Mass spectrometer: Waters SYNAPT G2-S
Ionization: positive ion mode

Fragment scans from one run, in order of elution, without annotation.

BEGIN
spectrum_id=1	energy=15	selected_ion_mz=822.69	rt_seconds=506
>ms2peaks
84.08 ... 424
86.10 ... 629
120.08 ... 1000
129.10 ... 615
136.08 ... 436
182.73 ... 476
298.80 ... 553
444.44 ... 365
680.46 ... 598
708.32 ... 470
732.95 ... 642
740.39 ... 336
744.51 ... 389
754.80 ... 422
781.41 ... 535
799.40 ... 444
801.52 ... 377
805.43 ... 407
807.99 ... 546
809.50 ... 555
810.55 ... 325
811.23 ... 425
813.38 ... 470
814.67 ... 627
814.88 ... 609
817.46 ... 788
820.91 ... 540
823.07 ... 472
END

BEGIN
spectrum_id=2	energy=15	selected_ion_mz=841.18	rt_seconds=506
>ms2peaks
70.06 ... 324
84.04 ... 277
84.08 ... 531
86.10 ... 1000
120.08 ... 746
129.10 ... 562
136.07 ... 427
137.53 ... 706
173.00 ... 586
717.42 ... 299
750.50 ... 281
762.72 ... 459
770.05 ... 313
783.90 ... 262
793.77 ... 268
799.59 ... 473
810.52 ... 367
813.91 ... 368
814.26 ... 263
816.35 ... 302
819.75 ... 285
824.12 ... 297
828.02 ... 281
828.76 ... 378
829.12 ... 299
837.30 ... 758
838.15 ... 360
841.41 ... 342
END

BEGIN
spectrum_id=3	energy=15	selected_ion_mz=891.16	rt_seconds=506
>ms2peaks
70.06 ... 427
86.10 ... 404
120.08 ... 630
129.10 ... 593
136.07 ... 727
156.89 ... 1000
306.17 ... 664
754.67 ... 553
831.52 ... 421
832.13 ... 489
836.61 ... 475
843.68 ... 532
851.98 ... 486
855.05 ... 662
855.45 ... 702
856.12 ... 436
861.75 ... 565
861.79 ... 511
867.53 ... 569
870.34 ... 503
871.96 ... 453
873.53 ... 547
878.39 ... 450
881.34 ... 404
885.49 ... 903
885.72 ... 477
888.00 ... 706
891.29 ... 435
END

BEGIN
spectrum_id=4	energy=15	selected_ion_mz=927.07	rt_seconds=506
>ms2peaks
86.10 ... 618
120.08 ... 384
136.07 ... 352
388.51 ... 790
653.69 ... 319
720.36 ... 502
784.68 ... 383
792.93 ... 581
812.21 ... 340
834.23 ... 451
835.80 ... 324
837.57 ... 344
872.27 ... 477
873.60 ... 623
875.79 ... 391
892.45 ... 419
897.10 ... 397
898.24 ... 727
898.29 ... 481
900.61 ... 409
907.59 ... 445
910.91 ... 319
912.14 ... 439
915.47 ... 366
916.56 ... 507
917.97 ... 384
918.91 ... 326
927.08 ... 1000
END

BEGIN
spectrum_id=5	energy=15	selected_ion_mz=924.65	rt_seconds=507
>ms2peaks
84.08 ... 481
136.07 ... 399
714.06 ... 431
732.95 ... 340
735.11 ... 683
804.10 ... 975
806.40 ... 426
816.35 ... 521
820.15 ... 518
826.04 ... 356
840.28 ... 480
854.42 ... 372
856.43 ... 382
866.30 ... 363
870.92 ... 406
874.67 ... 1000
881.09 ... 377
892.42 ... 430
899.78 ... 444
901.22 ... 836
909.00 ... 422
916.85 ... 567
918.75 ... 397
920.75 ... 674
924.69 ... 472
924.80 ... 328
924.90 ... 799
924.99 ... 706
END

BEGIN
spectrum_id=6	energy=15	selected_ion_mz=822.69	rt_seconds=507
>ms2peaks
70.07 ... 458
84.04 ... 331
84.08 ... 450
110.07 ... 323
120.08 ... 814
129.10 ... 571
136.07 ... 525
660.67 ... 597
721.58 ... 353
730.66 ... 534
731.92 ... 282
755.32 ... 309
755.36 ... 427
761.38 ... 380
761.82 ... 308
761.95 ... 329
769.50 ... 646
771.32 ... 289
772.38 ... 320
795.63 ... 341
796.36 ... 314
803.84 ... 294
808.65 ... 285
811.23 ... 290
817.04 ... 342
817.26 ... 1000
821.15 ... 610
822.39 ... 956
END

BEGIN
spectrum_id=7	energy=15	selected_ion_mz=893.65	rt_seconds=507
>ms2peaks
50.49 ... 584
50.56 ... 482
51.34 ... 669
51.35 ... 542
53.37 ... 691
55.12 ... 830
62.13 ... 587
64.58 ... 500
67.89 ... 575
70.41 ... 642
76.85 ... 492
77.52 ... 514
79.23 ... 537
90.30 ... 496
94.09 ... 532
96.61 ... 1000
120.08 ... 505
127.85 ... 508
132.33 ... 553
658.59 ... 722
763.30 ... 701
792.28 ... 517
824.08 ... 666
840.88 ... 710
854.35 ... 905
864.04 ... 587
880.07 ... 498
891.41 ... 484
END

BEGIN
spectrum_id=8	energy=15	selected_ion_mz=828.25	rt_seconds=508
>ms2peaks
70.06 ... 466
84.08 ... 380
120.08 ... 690
129.10 ... 424
136.07 ... 668
683.02 ... 822
686.10 ... 660
718.32 ... 511
738.89 ... 419
744.82 ... 449
747.54 ... 497
748.61 ... 401
754.18 ... 777
758.03 ... 550
764.66 ... 1000
766.66 ... 539
769.40 ... 524
774.03 ... 471
780.13 ... 690
792.48 ... 645
793.31 ... 393
804.54 ... 417
806.13 ... 467
807.43 ... 452
814.71 ... 410
821.55 ... 509
822.44 ... 467
825.35 ... 435
END

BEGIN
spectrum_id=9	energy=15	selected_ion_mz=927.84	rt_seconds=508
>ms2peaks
120.08 ... 560
746.47 ... 1000
786.24 ... 458
824.92 ... 943
830.46 ... 420
834.42 ... 452
841.90 ... 468
842.29 ... 421
853.46 ... 453
868.15 ... 577
870.82 ... 681
876.08 ... 474
881.72 ... 513
884.99 ... 518
885.95 ... 440
896.44 ... 583
897.26 ... 470
905.60 ... 467
908.70 ... 662
909.52 ... 436
910.79 ... 423
917.63 ... 936
917.74 ... 465
920.17 ... 620
920.80 ... 736
923.48 ... 688
927.94 ... 712
928.11 ... 923
END

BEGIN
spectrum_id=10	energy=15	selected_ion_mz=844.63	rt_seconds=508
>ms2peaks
84.08 ... 355
86.10 ... 549
110.07 ... 631
120.08 ... 1000
129.10 ... 417
692.30 ... 362
698.39 ... 446
747.70 ... 402
752.81 ... 493
760.47 ... 732
771.06 ... 776
789.46 ... 479
794.27 ... 374
794.92 ... 427
796.80 ... 378
799.65 ... 355
810.44 ... 755
812.86 ... 423
814.12 ... 414
815.02 ... 724
815.79 ... 537
820.23 ... 391
826.31 ... 373
830.47 ... 446
833.31 ... 456
834.67 ... 444
838.08 ... 463
844.99 ... 527
END

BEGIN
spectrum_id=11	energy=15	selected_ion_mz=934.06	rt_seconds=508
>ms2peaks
84.08 ... 328
86.10 ... 368
120.08 ... 461
129.10 ... 378
136.07 ... 412
667.22 ... 335
779.18 ... 355
784.65 ... 475
792.17 ... 346
793.56 ... 539
797.61 ... 367
816.99 ... 352
825.89 ... 575
861.20 ... 385
864.21 ... 849
885.22 ... 364
890.61 ... 418
893.47 ... 382
896.34 ... 378
897.06 ... 807
917.13 ... 562
919.35 ... 389
921.31 ... 354
924.53 ... 1000
930.23 ... 351
930.58 ... 323
931.19 ... 370
932.22 ... 415
END

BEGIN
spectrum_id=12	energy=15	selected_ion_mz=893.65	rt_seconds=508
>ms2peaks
84.08 ... 731
86.10 ... 562
120.08 ... 586
129.10 ... 618
132.75 ... 443
136.08 ... 518
167.96 ... 481
218.65 ... 1000
243.73 ... 444
732.26 ... 520
758.51 ... 515
774.12 ... 459
824.99 ... 505
838.10 ... 604
848.14 ... 754
856.91 ... 607
871.89 ... 541
878.94 ... 842
880.74 ... 488
882.93 ... 487
886.85 ... 459
890.57 ... 521
891.03 ... 864
891.94 ... 494
893.77 ... 683
893.84 ... 521
893.91 ... 629
893.98 ... 461
END

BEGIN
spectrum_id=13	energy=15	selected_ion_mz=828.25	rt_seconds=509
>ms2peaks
84.08 ... 359
86.10 ... 444
110.07 ... 500
120.08 ... 583
129.10 ... 454
136.07 ... 550
223.08 ... 354
674.20 ... 359
691.85 ... 1000
726.23 ... 608
740.48 ... 451
744.59 ... 537
752.71 ... 661
753.51 ... 863
755.11 ... 352
757.04 ... 346
769.19 ... 542
771.39 ... 489
771.87 ... 466
783.07 ... 319
783.97 ... 336
788.34 ... 317
793.84 ... 601
808.14 ... 348
819.18 ... 542
820.56 ... 522
821.46 ... 341
826.23 ... 380
END

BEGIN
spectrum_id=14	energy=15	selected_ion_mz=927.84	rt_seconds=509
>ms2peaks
129.10 ... 585
136.08 ... 417
738.31 ... 479
797.42 ... 538
798.15 ... 677
842.83 ... 413
855.51 ... 735
859.16 ... 623
859.49 ... 656
862.59 ... 478
868.88 ... 687
873.23 ... 379
880.11 ... 554
889.23 ... 459
891.08 ... 642
893.58 ... 769
898.58 ... 396
910.96 ... 479
912.59 ... 620
916.17 ... 462
923.43 ... 885
925.78 ... 886
925.81 ... 1000
926.24 ... 410
927.74 ... 594
927.75 ... 683
928.08 ... 865
928.10 ... 748
END

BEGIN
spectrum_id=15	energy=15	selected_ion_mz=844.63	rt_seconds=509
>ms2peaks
70.06 ... 300
84.08 ... 347
86.10 ... 549
107.18 ... 1000
110.07 ... 368
120.08 ... 348
129.10 ... 313
136.07 ... 366
702.58 ... 440
706.82 ... 441
735.97 ... 313
756.93 ... 272
773.07 ... 278
777.63 ... 269
783.94 ... 395
787.06 ... 289
792.17 ... 365
804.44 ... 250
804.50 ... 435
805.45 ... 368
818.51 ... 296
825.84 ... 266
826.99 ... 308
832.12 ... 305
834.11 ... 461
840.42 ... 353
841.56 ... 259
844.42 ... 306
END

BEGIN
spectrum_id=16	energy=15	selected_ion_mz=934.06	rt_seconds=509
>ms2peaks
84.08 ... 611
86.10 ... 827
129.10 ... 790
136.08 ... 549
149.29 ... 727
734.96 ... 581
740.51 ... 842
785.41 ... 704
811.86 ... 814
815.40 ... 611
820.29 ... 575
824.23 ... 588
839.53 ... 593
842.67 ... 576
846.34 ... 588
884.66 ... 767
897.81 ... 661
900.37 ... 633
905.38 ... 724
906.44 ... 1000
915.04 ... 576
918.05 ... 974
920.29 ... 545
921.90 ... 598
923.22 ... 630
925.27 ... 598
933.89 ... 621
934.31 ... 850
END

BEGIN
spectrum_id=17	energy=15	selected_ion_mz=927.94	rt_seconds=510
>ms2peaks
52.30 ... 760
55.08 ... 892
57.64 ... 705
61.07 ... 768
65.06 ... 768
65.21 ... 546
81.00 ... 794
82.28 ... 575
86.88 ... 637
95.22 ... 553
115.92 ... 634
116.87 ... 682
139.73 ... 541
178.89 ... 591
786.08 ... 594
818.95 ... 587
824.90 ... 620
838.17 ... 703
844.26 ... 886
858.79 ... 696
862.01 ... 647
872.58 ... 651
883.16 ... 560
889.13 ... 704
893.65 ... 639
899.68 ... 568
907.55 ... 725
917.99 ... 1000
END

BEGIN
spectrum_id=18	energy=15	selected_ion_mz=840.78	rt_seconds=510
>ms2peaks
70.06 ... 406
72.08 ... 315
84.08 ... 467
86.10 ... 568
120.08 ... 543
129.10 ... 579
136.08 ... 623
159.77 ... 389
710.64 ... 325
712.75 ... 300
717.42 ... 342
724.55 ... 352
740.68 ... 352
754.99 ... 301
756.79 ... 352
763.66 ... 324
778.82 ... 292
795.52 ... 1000
797.25 ... 530
809.67 ... 457
817.01 ... 316
821.80 ... 287
831.37 ... 320
837.63 ... 296
837.86 ... 491
838.02 ... 317
840.54 ... 305
840.94 ... 287
END

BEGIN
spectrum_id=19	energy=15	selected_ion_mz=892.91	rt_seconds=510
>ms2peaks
84.08 ... 387
86.10 ... 476
112.15 ... 610
120.08 ... 454
129.10 ... 405
136.07 ... 350
151.55 ... 436
704.91 ... 432
717.43 ... 359
740.45 ... 414
779.45 ... 321
783.38 ... 310
788.76 ... 438
805.93 ... 643
810.56 ... 328
810.86 ... 396
835.93 ... 300
837.68 ... 309
869.93 ... 493
881.61 ... 319
881.93 ... 354
885.34 ... 318
889.09 ... 331
890.51 ... 328
892.65 ... 442
892.71 ... 353
892.77 ... 707
893.03 ... 1000
END

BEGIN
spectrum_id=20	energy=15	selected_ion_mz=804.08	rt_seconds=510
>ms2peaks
70.06 ... 511
84.04 ... 489
84.08 ... 701
86.10 ... 750
101.51 ... 576
120.08 ... 749
129.10 ... 639
136.07 ... 583
159.09 ... 461
226.12 ... 379
574.58 ... 471
718.77 ... 424
731.64 ... 396
733.13 ... 476
745.06 ... 753
749.89 ... 375
757.42 ... 466
759.82 ... 482
763.37 ... 513
769.15 ... 397
770.22 ... 1000
776.77 ... 578
783.23 ... 445
791.64 ... 639
798.02 ... 403
798.11 ... 478
801.27 ... 523
803.93 ... 506
END

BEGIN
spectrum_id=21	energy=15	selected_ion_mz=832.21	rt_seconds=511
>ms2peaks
70.06 ... 353
84.08 ... 559
120.08 ... 834
129.10 ... 539
136.07 ... 555
150.14 ... 534
739.14 ... 843
745.43 ... 365
746.00 ... 1000
748.38 ... 505
766.91 ... 676
769.77 ... 396
789.31 ... 886
795.58 ... 402
797.56 ... 350
807.17 ... 430
809.42 ... 358
810.13 ... 491
811.18 ... 404
812.29 ... 481
819.06 ... 412
820.54 ... 408
823.05 ... 614
825.37 ... 368
827.40 ... 719
828.59 ... 414
828.97 ... 418
832.32 ... 543
END

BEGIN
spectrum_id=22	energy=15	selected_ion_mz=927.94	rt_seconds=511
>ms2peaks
129.10 ... 372
136.07 ... 329
219.20 ... 394
262.26 ... 689
712.49 ... 363
785.40 ... 367
785.91 ... 1000
797.70 ... 425
807.59 ... 323
813.85 ... 335
838.70 ... 342
839.40 ... 395
843.09 ... 596
847.47 ... 488
857.42 ... 354
859.62 ... 430
863.32 ... 666
865.74 ... 678
875.95 ... 396
876.11 ... 371
878.05 ... 351
879.85 ... 646
880.88 ... 419
900.50 ... 417
901.28 ... 375
910.20 ... 375
919.12 ... 436
922.55 ... 396
END

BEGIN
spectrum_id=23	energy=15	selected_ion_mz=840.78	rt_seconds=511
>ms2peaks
70.06 ... 745
84.08 ... 530
86.10 ... 598
120.08 ... 841
129.10 ... 682
136.07 ... 739
696.79 ... 387
717.92 ... 373
749.00 ... 551
762.05 ... 375
767.13 ... 401
775.90 ... 346
781.12 ... 384
790.45 ... 463
802.65 ... 389
813.35 ... 349
817.00 ... 366
819.50 ... 416
820.67 ... 567
822.30 ... 382
822.59 ... 761
825.80 ... 457
828.63 ... 575
829.09 ... 345
830.49 ... 445
831.65 ... 1000
834.70 ... 423
836.57 ... 378
END

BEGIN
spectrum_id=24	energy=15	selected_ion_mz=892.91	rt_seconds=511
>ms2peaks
84.08 ... 532
86.10 ... 744
110.07 ... 402
120.08 ... 857
129.10 ... 779
136.07 ... 482
770.04 ... 413
790.69 ... 410
808.59 ... 459
837.20 ... 769
841.17 ... 396
841.39 ... 547
852.35 ... 462
856.76 ... 514
869.25 ... 508
870.86 ... 685
876.11 ... 503
882.93 ... 939
883.13 ... 465
884.60 ... 393
888.24 ... 433
890.01 ... 405
892.55 ... 425
892.64 ... 430
892.70 ... 705
892.78 ... 1000
892.99 ... 534
893.02 ... 523
END

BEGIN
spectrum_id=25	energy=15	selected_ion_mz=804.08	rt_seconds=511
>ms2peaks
84.08 ... 527
86.10 ... 841
110.07 ... 415
120.08 ... 838
129.10 ... 730
136.07 ... 503
688.56 ... 418
699.23 ... 580
721.09 ... 316
737.48 ... 1000
738.76 ... 385
754.19 ... 583
773.68 ... 415
776.57 ... 376
778.70 ... 319
778.91 ... 331
783.07 ... 354
783.57 ... 543
786.47 ... 578
790.54 ... 439
790.84 ... 545
791.50 ... 293
792.75 ... 297
794.94 ... 676
796.95 ... 301
797.94 ... 459
799.40 ... 382
801.12 ... 426
END

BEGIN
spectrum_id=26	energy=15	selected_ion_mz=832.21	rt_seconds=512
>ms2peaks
70.06 ... 440
84.08 ... 794
86.10 ... 674
120.08 ... 855
129.10 ... 468
136.07 ... 646
659.57 ... 590
711.25 ... 344
720.67 ... 501
723.36 ... 574
726.21 ... 461
726.30 ... 417
740.14 ... 588
748.74 ... 906
758.29 ... 401
765.50 ... 632
787.92 ... 395
793.10 ... 351
795.11 ... 330
798.52 ... 519
802.34 ... 555
808.84 ... 369
814.64 ... 1000
816.04 ... 331
825.57 ... 470
827.01 ... 402
830.33 ... 410
832.05 ... 499
END

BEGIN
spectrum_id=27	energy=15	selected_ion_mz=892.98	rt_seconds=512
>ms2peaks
50.33 ... 516
53.96 ... 490
57.65 ... 495
62.65 ... 566
66.51 ... 489
72.62 ... 550
73.45 ... 605
84.28 ... 501
85.82 ... 1000
86.10 ... 535
97.58 ... 541
97.70 ... 581
99.54 ... 595
102.35 ... 612
114.24 ... 499
120.08 ... 547
126.24 ... 559
165.80 ... 619
729.08 ... 577
772.45 ... 534
784.13 ... 672
787.30 ... 591
789.61 ... 753
794.02 ... 721
811.91 ... 621
816.90 ... 927
869.18 ... 684
870.22 ... 701
END

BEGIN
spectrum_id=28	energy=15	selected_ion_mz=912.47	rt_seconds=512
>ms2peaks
70.07 ... 626
84.08 ... 535
129.10 ... 526
136.08 ... 769
152.85 ... 539
666.79 ... 479
771.54 ... 519
775.31 ... 471
776.84 ... 479
830.10 ... 481
831.84 ... 589
843.67 ... 448
850.18 ... 557
851.19 ... 1000
874.27 ... 444
893.19 ... 568
896.54 ... 488
898.44 ... 538
899.24 ... 574
899.47 ... 430
903.04 ... 497
908.36 ... 518
909.68 ... 506
910.08 ... 430
910.59 ... 639
912.21 ... 482
912.40 ... 649
912.71 ... 454
END

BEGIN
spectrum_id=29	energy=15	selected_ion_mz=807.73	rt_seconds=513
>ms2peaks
84.08 ... 507
86.10 ... 606
120.08 ... 553
129.10 ... 859
136.08 ... 846
715.26 ... 421
720.73 ... 455
732.04 ... 710
753.20 ... 524
754.18 ... 486
755.85 ... 469
758.42 ... 461
762.81 ... 482
764.29 ... 581
764.95 ... 520
773.09 ... 461
775.32 ... 415
778.44 ... 577
785.48 ... 417
792.49 ... 659
795.04 ... 480
799.64 ... 434
801.97 ... 1000
802.30 ... 430
803.37 ... 531
807.36 ... 449
807.59 ... 444
808.03 ... 397
END

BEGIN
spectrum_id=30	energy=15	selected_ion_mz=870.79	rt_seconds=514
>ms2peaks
86.10 ... 271
120.08 ... 489
650.74 ... 302
727.78 ... 461
742.35 ... 437
748.49 ... 435
766.58 ... 322
773.48 ... 929
789.16 ... 281
790.65 ... 603
803.42 ... 323
820.64 ... 467
828.29 ... 414
830.54 ... 438
833.90 ... 450
835.94 ... 468
837.05 ... 664
850.38 ... 286
853.11 ... 480
853.59 ... 322
859.77 ... 507
865.43 ... 280
865.59 ... 293
868.92 ... 420
869.23 ... 333
870.53 ... 1000
870.73 ... 367
870.97 ... 283
END

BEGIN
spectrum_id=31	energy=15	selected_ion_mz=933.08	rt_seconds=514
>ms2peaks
86.10 ... 588
120.08 ... 388
129.10 ... 489
136.07 ... 415
696.01 ... 405
706.27 ... 406
725.65 ... 393
736.17 ... 447
737.58 ... 663
781.16 ... 462
787.45 ... 613
787.92 ... 382
798.18 ... 456
828.90 ... 1000
857.10 ... 460
862.06 ... 476
880.03 ... 470
881.72 ... 717
886.20 ... 445
894.81 ... 660
899.12 ... 389
907.71 ... 491
912.33 ... 519
912.96 ... 472
917.87 ... 403
925.33 ... 507
929.96 ... 554
933.10 ... 665
END

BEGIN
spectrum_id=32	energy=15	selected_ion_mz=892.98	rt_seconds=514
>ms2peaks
84.08 ... 643
86.10 ... 915
120.08 ... 437
129.10 ... 841
696.33 ... 433
733.42 ... 1000
736.42 ... 413
760.39 ... 476
775.43 ... 495
796.05 ... 390
815.52 ... 390
822.59 ... 447
824.99 ... 397
830.60 ... 427
831.79 ... 475
833.30 ... 524
836.46 ... 585
850.28 ... 379
852.68 ... 440
855.46 ... 400
859.72 ... 463
861.12 ... 413
862.62 ... 397
875.03 ... 646
879.25 ... 467
882.85 ... 632
883.34 ... 426
888.37 ... 519
END

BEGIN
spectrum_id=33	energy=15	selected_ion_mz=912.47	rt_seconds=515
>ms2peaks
129.10 ... 611
722.39 ... 455
730.26 ... 435
735.01 ... 516
762.63 ... 676
793.16 ... 774
799.94 ... 434
801.41 ... 466
803.51 ... 632
816.00 ... 440
816.16 ... 1000
841.17 ... 439
846.32 ... 423
846.50 ... 544
849.11 ... 601
853.98 ... 495
865.68 ... 449
871.16 ... 583
880.27 ... 428
885.18 ... 731
889.44 ... 469
891.83 ... 481
894.19 ... 508
896.99 ... 524
904.77 ... 718
912.14 ... 597
912.16 ... 642
912.82 ... 457
END

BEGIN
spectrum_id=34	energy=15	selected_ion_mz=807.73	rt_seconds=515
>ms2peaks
84.08 ... 414
86.10 ... 763
120.08 ... 694
129.10 ... 611
136.08 ... 584
647.28 ... 308
715.16 ... 571
728.04 ... 478
731.85 ... 580
737.00 ... 407
737.56 ... 456
746.38 ... 321
764.91 ... 602
767.90 ... 413
771.70 ... 453
782.67 ... 318
786.94 ... 410
788.52 ... 356
789.82 ... 436
790.27 ... 348
791.97 ... 394
792.88 ... 290
797.37 ... 618
798.52 ... 300
802.90 ... 679
804.54 ... 1000
805.04 ... 389
807.47 ... 411
END

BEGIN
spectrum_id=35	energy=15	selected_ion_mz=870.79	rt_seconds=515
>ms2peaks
70.06 ... 355
86.10 ... 378
120.08 ... 430
129.10 ... 792
703.73 ... 804
743.50 ... 349
745.11 ... 561
745.49 ... 352
765.59 ... 335
780.76 ... 435
793.85 ... 529
817.32 ... 326
820.61 ... 336
823.69 ... 339
824.27 ... 367
825.54 ... 638
835.30 ... 1000
844.71 ... 713
844.79 ... 381
845.45 ... 478
846.25 ... 823
859.93 ... 718
863.85 ... 444
864.35 ... 588
867.89 ... 379
868.58 ... 551
870.56 ... 413
870.70 ... 536
END

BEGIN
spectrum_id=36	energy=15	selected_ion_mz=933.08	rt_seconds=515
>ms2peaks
86.10 ... 489
120.08 ... 621
129.10 ... 685
653.99 ... 422
751.18 ... 563
769.70 ... 692
804.28 ... 718
806.27 ... 486
807.37 ... 494
810.41 ... 566
819.16 ... 462
828.88 ... 863
829.20 ... 926
846.77 ... 429
853.34 ... 484
855.63 ... 473
874.10 ... 738
881.62 ... 448
894.68 ... 528
902.48 ... 471
919.32 ... 565
922.61 ... 445
925.59 ... 946
926.02 ... 655
927.96 ... 489
928.43 ... 1000
928.81 ... 539
929.42 ... 551
END

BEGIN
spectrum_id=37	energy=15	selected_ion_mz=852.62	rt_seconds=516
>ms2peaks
50.33 ... 695
52.71 ... 473
53.09 ... 895
54.92 ... 750
57.26 ... 540
62.35 ... 583
62.60 ... 442
65.53 ... 527
67.81 ... 722
70.80 ... 469
75.38 ... 489
76.48 ... 519
86.42 ... 817
87.58 ... 422
92.92 ... 572
94.91 ... 488
107.27 ... 745
122.99 ... 806
125.69 ... 460
727.71 ... 454
783.37 ... 536
786.87 ... 559
801.93 ... 478
808.75 ... 1000
831.81 ... 559
831.92 ... 699
845.53 ... 465
850.58 ... 577
END

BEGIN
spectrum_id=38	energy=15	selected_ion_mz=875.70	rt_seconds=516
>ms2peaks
70.06 ... 380
86.10 ... 528
120.08 ... 401
129.10 ... 427
295.95 ... 1000
698.35 ... 462
761.78 ... 560
772.45 ... 524
776.90 ... 862
791.33 ... 372
803.51 ... 346
805.49 ... 338
806.21 ... 356
821.26 ... 398
831.44 ... 370
839.62 ... 724
846.61 ... 661
846.98 ... 791
852.77 ... 337
856.76 ... 439
858.34 ... 387
858.77 ... 392
862.86 ... 363
863.74 ... 358
864.06 ... 347
867.42 ... 398
870.80 ... 477
872.16 ... 839
END

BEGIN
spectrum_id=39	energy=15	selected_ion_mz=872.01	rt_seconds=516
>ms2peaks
84.04 ... 385
120.08 ... 484
129.10 ... 534
136.07 ... 483
709.43 ... 390
734.26 ... 417
738.18 ... 319
744.85 ... 321
771.04 ... 549
782.60 ... 474
785.71 ... 446
813.53 ... 323
815.45 ... 383
816.70 ... 354
832.74 ... 459
835.32 ... 687
837.06 ... 467
839.70 ... 354
849.45 ... 458
852.94 ... 331
853.33 ... 333
856.42 ... 371
862.67 ... 372
863.19 ... 366
865.26 ... 714
872.17 ... 1000
872.20 ... 444
872.32 ... 370
END

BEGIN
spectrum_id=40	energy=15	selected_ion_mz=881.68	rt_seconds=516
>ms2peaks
84.08 ... 377
86.10 ... 358
120.08 ... 433
129.10 ... 415
239.46 ... 532
694.07 ... 450
725.71 ... 319
786.67 ... 309
803.13 ... 366
806.84 ... 335
811.47 ... 366
812.20 ... 313
816.45 ... 501
821.33 ... 359
830.57 ... 515
831.60 ... 377
834.05 ... 522
846.25 ... 318
848.85 ... 416
855.45 ... 719
869.76 ... 1000
873.58 ... 530
877.02 ... 527
878.28 ... 818
879.44 ... 456
879.58 ... 400
879.89 ... 361
880.12 ... 304
END

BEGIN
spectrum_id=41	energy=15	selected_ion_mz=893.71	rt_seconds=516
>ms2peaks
70.06 ... 426
84.08 ... 647
86.10 ... 605
120.08 ... 802
129.10 ... 718
360.08 ... 582
677.89 ... 532
743.14 ... 668
773.68 ... 430
785.90 ... 727
800.45 ... 595
803.49 ... 529
829.67 ... 696
835.19 ... 619
840.98 ... 451
851.55 ... 608
862.25 ... 417
882.19 ... 466
883.10 ... 484
883.58 ... 458
892.03 ... 584
893.34 ... 1000
893.64 ... 546
893.83 ... 662
893.84 ... 443
893.89 ... 417
893.96 ... 447
894.01 ... 454
END

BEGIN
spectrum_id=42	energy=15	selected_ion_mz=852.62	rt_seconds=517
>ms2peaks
84.08 ... 390
86.10 ... 396
120.08 ... 494
129.10 ... 384
136.07 ... 418
759.96 ... 330
765.61 ... 359
770.05 ... 318
775.23 ... 441
777.43 ... 328
791.01 ... 306
802.97 ... 375
808.90 ... 748
817.00 ... 725
818.94 ... 330
821.51 ... 350
822.47 ... 303
822.69 ... 358
829.74 ... 469
837.59 ... 370
840.07 ... 290
842.73 ... 417
843.74 ... 674
849.38 ... 300
850.34 ... 672
850.56 ... 1000
852.44 ... 344
852.82 ... 334
END

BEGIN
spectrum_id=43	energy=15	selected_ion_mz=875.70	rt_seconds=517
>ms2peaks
84.04 ... 357
86.10 ... 643
120.08 ... 615
129.10 ... 799
136.07 ... 486
249.22 ... 370
683.46 ... 390
723.57 ... 566
739.42 ... 510
744.73 ... 361
746.38 ... 839
750.40 ... 404
769.41 ... 827
797.50 ... 485
815.77 ... 346
827.26 ... 445
831.34 ... 382
834.19 ... 377
835.61 ... 409
836.62 ... 366
851.16 ... 447
854.93 ... 596
855.69 ... 381
862.75 ... 446
863.38 ... 426
867.64 ... 799
869.88 ... 1000
871.74 ... 410
END

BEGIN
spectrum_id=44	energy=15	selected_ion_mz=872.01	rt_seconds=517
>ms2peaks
84.08 ... 214
86.10 ... 226
120.08 ... 200
129.10 ... 558
136.07 ... 254
741.35 ... 234
743.79 ... 205
773.43 ... 277
777.17 ... 204
788.82 ... 190
808.48 ... 248
809.49 ... 552
810.16 ... 233
812.80 ... 197
820.69 ... 209
838.34 ... 286
842.43 ... 253
850.17 ... 370
850.43 ... 197
850.96 ... 310
852.66 ... 199
856.55 ... 260
862.09 ... 215
866.15 ... 226
868.79 ... 228
869.91 ... 395
870.18 ... 1000
870.47 ... 405
END

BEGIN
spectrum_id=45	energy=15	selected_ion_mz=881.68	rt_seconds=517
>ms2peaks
70.06 ... 401
84.08 ... 437
86.10 ... 512
120.08 ... 912
136.07 ... 384
301.23 ... 727
679.57 ... 496
731.85 ... 587
750.14 ... 422
754.39 ... 388
762.69 ... 1000
765.27 ... 393
807.25 ... 688
813.96 ... 419
818.92 ... 392
825.06 ... 504
825.63 ... 594
837.93 ... 646
841.29 ... 424
842.09 ... 393
848.32 ... 425
856.70 ... 439
860.56 ... 381
868.48 ... 489
869.21 ... 408
876.43 ... 376
879.31 ... 546
881.95 ... 561
END

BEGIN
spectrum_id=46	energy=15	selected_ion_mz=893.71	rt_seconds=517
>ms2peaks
84.08 ... 377
86.10 ... 621
120.08 ... 532
129.10 ... 659
136.08 ... 388
725.08 ... 431
768.05 ... 364
801.73 ... 361
823.36 ... 511
824.49 ... 410
825.67 ... 357
833.38 ... 365
848.05 ... 477
856.27 ... 355
866.71 ... 326
873.88 ... 364
875.24 ... 465
875.96 ... 467
877.71 ... 558
877.92 ... 349
882.96 ... 328
884.61 ... 324
889.11 ... 334
891.63 ... 463
891.88 ... 1000
892.02 ... 684
894.01 ... 642
894.10 ... 349
END

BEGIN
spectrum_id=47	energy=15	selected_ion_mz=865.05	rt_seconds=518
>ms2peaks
50.25 ... 723
52.44 ... 767
53.32 ... 623
63.28 ... 577
65.10 ... 597
69.09 ... 713
73.97 ... 716
78.95 ... 553
83.06 ... 662
86.24 ... 539
96.48 ... 721
97.88 ... 603
105.50 ... 704
117.58 ... 556
117.94 ... 631
129.10 ... 579
162.02 ... 630
176.40 ... 668
674.81 ... 502
780.37 ... 571
794.46 ... 929
799.32 ... 599
811.94 ... 705
826.97 ... 832
827.59 ... 508
837.94 ... 536
842.55 ... 1000
847.71 ... 877
END

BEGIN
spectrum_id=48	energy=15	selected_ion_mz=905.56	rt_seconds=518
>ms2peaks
58.77 ... 526
86.10 ... 569
120.08 ... 717
129.10 ... 490
136.08 ... 497
233.91 ... 381
707.82 ... 443
714.29 ... 383
739.61 ... 362
759.58 ... 470
780.26 ... 521
796.91 ... 373
827.75 ... 389
838.40 ... 559
849.05 ... 558
865.80 ... 562
869.48 ... 456
877.85 ... 557
883.02 ... 462
884.18 ... 364
896.53 ... 373
896.55 ... 1000
903.22 ... 660
903.60 ... 667
903.99 ... 659
905.17 ... 469
905.30 ... 421
905.89 ... 799
END

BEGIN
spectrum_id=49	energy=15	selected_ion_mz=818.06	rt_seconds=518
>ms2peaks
84.08 ... 411
86.10 ... 498
120.08 ... 444
129.10 ... 704
136.07 ... 694
646.54 ... 583
669.87 ... 381
713.73 ... 515
720.22 ... 486
722.98 ... 460
732.71 ... 503
737.43 ... 471
754.32 ... 666
772.87 ... 436
774.31 ... 485
778.24 ... 494
783.30 ... 468
789.09 ... 737
790.72 ... 529
792.34 ... 929
793.05 ... 611
797.56 ... 524
801.72 ... 444
803.33 ... 494
808.65 ... 558
813.95 ... 625
815.78 ... 1000
816.11 ... 556
END

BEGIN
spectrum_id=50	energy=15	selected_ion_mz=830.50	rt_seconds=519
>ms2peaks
70.07 ... 437
86.10 ... 559
110.07 ... 649
120.08 ... 652
129.10 ... 560
136.07 ... 592
605.19 ... 865
680.41 ... 542
708.96 ... 681
724.41 ... 462
736.13 ... 558
756.10 ... 1000
764.45 ... 442
770.16 ... 511
777.00 ... 476
779.15 ... 739
779.46 ... 481
782.57 ... 904
802.03 ... 457
804.27 ... 467
807.39 ... 502
808.98 ... 535
812.00 ... 875
816.96 ... 643
821.10 ... 836
822.38 ... 690
826.87 ... 641
830.63 ... 607
END

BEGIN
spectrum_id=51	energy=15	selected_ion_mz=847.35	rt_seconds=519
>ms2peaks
70.06 ... 373
84.08 ... 335
86.10 ... 528
120.08 ... 536
129.10 ... 429
136.07 ... 372
365.39 ... 315
688.12 ... 535
731.75 ... 352
759.12 ... 327
765.69 ... 747
778.07 ... 365
790.55 ... 305
791.33 ... 361
797.61 ... 412
800.99 ... 418
825.97 ... 341
826.71 ... 1000
833.21 ... 392
836.41 ... 494
836.58 ... 315
836.93 ... 386
837.94 ... 434
838.53 ... 311
839.46 ... 444
843.80 ... 316
845.42 ... 666
845.48 ... 467
END
